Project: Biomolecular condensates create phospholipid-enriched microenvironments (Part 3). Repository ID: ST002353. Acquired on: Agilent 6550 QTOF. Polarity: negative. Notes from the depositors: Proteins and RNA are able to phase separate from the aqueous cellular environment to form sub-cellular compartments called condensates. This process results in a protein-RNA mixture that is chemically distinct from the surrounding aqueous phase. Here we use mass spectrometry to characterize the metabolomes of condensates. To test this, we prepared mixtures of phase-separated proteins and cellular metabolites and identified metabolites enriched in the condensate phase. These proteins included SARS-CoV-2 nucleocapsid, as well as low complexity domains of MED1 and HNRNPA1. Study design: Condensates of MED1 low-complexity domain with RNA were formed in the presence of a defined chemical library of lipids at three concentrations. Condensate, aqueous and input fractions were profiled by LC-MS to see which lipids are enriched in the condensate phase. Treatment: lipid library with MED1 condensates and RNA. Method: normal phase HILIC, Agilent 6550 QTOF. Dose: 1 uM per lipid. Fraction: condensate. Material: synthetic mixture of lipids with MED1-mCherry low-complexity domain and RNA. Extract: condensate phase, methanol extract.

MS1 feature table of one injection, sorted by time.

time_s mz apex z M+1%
37 416.037 3.7e4 - -
37 405.023 3.6e4 - -
37 99.009 3.5e4 - -
37 641.087 3.3e4 - -
37 126.905 3.1e4 - -
37 170.992 3.0e4 - -
37 226.995 2.9e4 - -
37 171.068 2.8e4 - -
38 100.934 2.9e4 - -
39 156.029 3.1e4 - -
39 244.989 2.7e4 - -
41 352.216 3.5e4 - -
41 171.139 3.3e4 - -
41 154.948 3.0e4 - -
42 277.180 3.3e4 - -
42 220.989 3.0e4 - -
42 192.991 3.0e4 - -
42 135.971 2.7e4 - -
43 223.134 3.8e4 - -
43 157.123 3.5e4 - -
44 352.047 3.3e4 - -
44 272.064 3.1e4 - -
45 100.004 3.5e4 - -
45 143.108 3.1e4 - -
46 199.170 3.0e4 - -
47 143.082 3.7e4 - -
48 276.999 2.6e4 - -
54 599.284 3.4e4 - -
61 652.378 2.9e4 - -
65 246.939 3.6e4 - -
66 419.043 3.0e4 - -
66 382.942 2.5e4 - -
67 152.987 2.7e4 - -
67 146.986 2.2e4 - -
68 124.986 3.7e4 - -
68 396.146 3.2e4 - -
68 410.161 2.8e4 - -
69 331.998 2.8e4 - -
69 197.049 2.7e4 - -
70 130.993 3.1e4 - -
